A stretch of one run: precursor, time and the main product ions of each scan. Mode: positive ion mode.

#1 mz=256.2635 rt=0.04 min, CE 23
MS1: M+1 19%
256.263 : 1000

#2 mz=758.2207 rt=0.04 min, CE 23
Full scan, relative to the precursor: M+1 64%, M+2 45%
137.035 : 43
148.163 : 48
149.045 : 154
167.055 : 77
201.069 : 51
221.084 : 318
225.043 : 126
228.963 : 102
239.095 : 198
281.051 : 599
295.103 : 94
299.062 : 1000
310.818 : 44
341.018 : 188
355.069 : 533
359.028 : 317
369.122 : 42
415.037 : 489
429.089 : 671
461.973 : 43
503.107 : 756
563.072 : 60
663.714 : 44
758.220 : 100

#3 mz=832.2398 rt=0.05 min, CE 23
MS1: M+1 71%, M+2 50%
180.068 : 48
200.063 : 50
201.070 : 59
208.086 : 49
221.084 : 196
228.968 : 71
239.095 : 115
250.827 : 60
281.051 : 196
295.103 : 59
299.062 : 289
338.694 : 51
355.070 : 1000
415.035 : 156
429.088 : 168
478.016 : 50
503.106 : 99
612.471 : 46

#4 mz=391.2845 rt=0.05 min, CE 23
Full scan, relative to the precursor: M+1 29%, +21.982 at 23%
55.029 : 783
55.929 : 781
66.926 : 721
201.070 : 844
228.969 : 1000
350.856 : 945
363.062 : 736

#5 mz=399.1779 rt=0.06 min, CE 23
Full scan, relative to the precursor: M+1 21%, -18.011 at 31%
100.103 : 22
131.979 : 23
228.966 : 53
389.781 : 23
399.177 : 1000

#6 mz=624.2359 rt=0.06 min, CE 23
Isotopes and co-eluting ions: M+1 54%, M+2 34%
212.851 : 755
228.963 : 1000
307.212 : 688
581.983 : 762

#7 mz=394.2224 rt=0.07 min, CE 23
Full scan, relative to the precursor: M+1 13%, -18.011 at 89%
60.067 : 407
188.032 : 343
191.049 : 335
202.089 : 590
228.964 : 1000
301.733 : 370

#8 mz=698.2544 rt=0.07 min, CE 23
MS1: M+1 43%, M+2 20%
101.919 : 418
224.128 : 444
228.969 : 506
295.103 : 589
369.121 : 1000
433.072 : 499

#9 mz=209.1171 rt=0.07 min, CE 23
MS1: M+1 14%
135.080 : 740
209.117 : 1000

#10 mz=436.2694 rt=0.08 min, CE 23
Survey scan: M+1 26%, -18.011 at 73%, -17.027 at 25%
66.993 : 583
88.978 : 608
156.848 : 523
202.089 : 1000
228.967 : 790
332.247 : 530

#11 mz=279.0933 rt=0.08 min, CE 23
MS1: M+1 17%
82.894 : 28
255.061 : 30
279.093 : 1000

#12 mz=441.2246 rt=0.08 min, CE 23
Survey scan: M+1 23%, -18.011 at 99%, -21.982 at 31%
76.900 : 34
88.978 : 37
92.000 : 33
202.089 : 62
399.283 : 35
441.225 : 1000

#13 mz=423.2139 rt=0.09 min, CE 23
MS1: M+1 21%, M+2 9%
74.109 : 59
92.948 : 48
96.892 : 58
104.988 : 54
423.214 : 1000

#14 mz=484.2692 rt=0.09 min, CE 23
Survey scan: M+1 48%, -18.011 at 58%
74.993 : 299
121.058 : 272
156.954 : 260
202.089 : 459
228.968 : 462
484.276 : 1000

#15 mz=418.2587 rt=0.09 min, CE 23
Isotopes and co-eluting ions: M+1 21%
50.907 : 465
88.978 : 689
110.886 : 562
124.087 : 512
202.089 : 1000
202.927 : 553

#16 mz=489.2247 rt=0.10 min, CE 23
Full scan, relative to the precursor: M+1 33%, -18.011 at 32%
63.012 : 57
149.043 : 60
165.016 : 53
202.066 : 90
202.154 : 59
228.966 : 68
244.291 : 62
286.128 : 66
305.275 : 52
341.808 : 56
418.995 : 64
489.225 : 1000

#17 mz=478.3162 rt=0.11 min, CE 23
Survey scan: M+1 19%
78.166 : 877
98.226 : 877
103.127 : 911
127.682 : 1000
131.586 : 957
135.970 : 877
149.215 : 823
179.319 : 934
442.842 : 988

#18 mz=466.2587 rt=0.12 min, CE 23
50.977 : 856
75.032 : 898
77.043 : 1000
249.225 : 970
306.675 : 829
308.249 : 905
372.883 : 866
401.206 : 935

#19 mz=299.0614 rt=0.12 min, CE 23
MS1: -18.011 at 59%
58.017 : 420
166.152 : 510
202.066 : 1000
202.089 : 895
225.128 : 770
228.960 : 803
235.910 : 529
284.768 : 446
299.062 : 826

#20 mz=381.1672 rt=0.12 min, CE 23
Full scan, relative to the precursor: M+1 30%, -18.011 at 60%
51.902 : 49
113.972 : 50
215.228 : 60
228.968 : 198
356.426 : 52
381.167 : 1000

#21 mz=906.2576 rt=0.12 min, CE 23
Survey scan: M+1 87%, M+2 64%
99.855 : 255
188.772 : 280
221.085 : 610
228.970 : 322
281.052 : 287
299.062 : 398
355.071 : 1000
359.028 : 451
369.792 : 312
429.090 : 885
438.281 : 281
537.855 : 268
607.458 : 341
728.373 : 301

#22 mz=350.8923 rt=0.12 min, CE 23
56.092 : 818
63.125 : 810
64.956 : 818
71.036 : 724
74.151 : 775
74.817 : 832
76.450 : 708
88.430 : 752
90.977 : 952
115.185 : 715
130.200 : 669
155.263 : 1000
163.767 : 774
168.343 : 740
183.410 : 767

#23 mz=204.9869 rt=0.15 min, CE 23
88.978 : 156
133.023 : 125
141.006 : 113
202.066 : 167
204.987 : 1000

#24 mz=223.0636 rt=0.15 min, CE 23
51.009 : 143
63.935 : 130
124.004 : 145
218.824 : 122
223.064 : 1000

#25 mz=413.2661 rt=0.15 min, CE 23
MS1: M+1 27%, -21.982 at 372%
60.001 : 125
146.808 : 113
202.066 : 222
202.089 : 216
206.815 : 111
357.762 : 120
396.078 : 136
413.266 : 1000

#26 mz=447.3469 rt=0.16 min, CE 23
89.070 : 1000
130.003 : 794
204.031 : 906
429.145 : 925

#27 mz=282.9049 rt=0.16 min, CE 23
51.000 : 647
51.072 : 708
84.104 : 665
104.027 : 652
136.921 : 663
202.103 : 729
223.799 : 599
228.961 : 1000
228.973 : 982

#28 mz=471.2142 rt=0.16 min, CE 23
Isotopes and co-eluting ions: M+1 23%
68.981 : 110
73.942 : 127
106.889 : 117
202.089 : 246
207.781 : 105
228.963 : 210
246.740 : 106
310.135 : 114
471.214 : 1000

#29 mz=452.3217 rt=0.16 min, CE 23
72.965 : 587
87.080 : 534
202.089 : 1000
309.014 : 552
337.809 : 560

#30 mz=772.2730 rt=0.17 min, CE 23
206.259 : 781
225.044 : 836
228.971 : 1000
527.079 : 763
539.145 : 893
650.950 : 846
739.885 : 826

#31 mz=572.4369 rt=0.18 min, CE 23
202.089 : 1000
305.371 : 734
538.998 : 735
572.441 : 977

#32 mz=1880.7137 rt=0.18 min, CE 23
228.966 : 1000
305.192 : 710
395.077 : 892
470.188 : 733
497.747 : 846
534.613 : 841
638.254 : 689
644.839 : 734
1026.392 : 845

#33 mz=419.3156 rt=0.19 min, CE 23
57.918 : 511
77.916 : 442
162.102 : 440
199.091 : 422
228.967 : 975
269.047 : 405
282.904 : 453
363.173 : 1000
380.169 : 456

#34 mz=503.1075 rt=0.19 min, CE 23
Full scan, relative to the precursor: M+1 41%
149.045 : 351
191.011 : 268
202.089 : 500
221.759 : 238
281.052 : 555
299.063 : 1000
341.017 : 311
359.028 : 338
415.036 : 651

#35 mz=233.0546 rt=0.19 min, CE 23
51.952 : 111
60.063 : 131
67.072 : 140
92.001 : 126
145.979 : 133
151.813 : 121
233.054 : 1000

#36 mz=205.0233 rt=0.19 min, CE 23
118.032 : 87
205.023 : 1000

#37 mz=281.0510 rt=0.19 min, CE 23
78.050 : 239
176.874 : 222
281.051 : 1000

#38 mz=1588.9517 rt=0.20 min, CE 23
173.700 : 610
198.035 : 750
228.959 : 733
228.971 : 1000
996.029 : 718
1349.301 : 769

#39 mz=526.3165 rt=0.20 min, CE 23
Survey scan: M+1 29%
62.902 : 792
89.070 : 1000
93.909 : 742
133.834 : 722
141.162 : 812
360.202 : 837
447.321 : 763

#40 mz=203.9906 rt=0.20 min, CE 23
53.013 : 137
67.021 : 145
91.888 : 146
130.126 : 129
202.066 : 307
203.991 : 1000

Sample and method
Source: Homo sapiens
MS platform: Thermo Orbitrap Exploris 240
Strain: HFF-hTERT fibroblasts
Time: 24 hours post infection
Treatment: mock infection
Material: cultured fibroblast cells
Run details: infection status: Uninfected; chromatography: Reversed phase; Phenomenex Kinetex C18 (100 x 2.1mm,2.6um)
Data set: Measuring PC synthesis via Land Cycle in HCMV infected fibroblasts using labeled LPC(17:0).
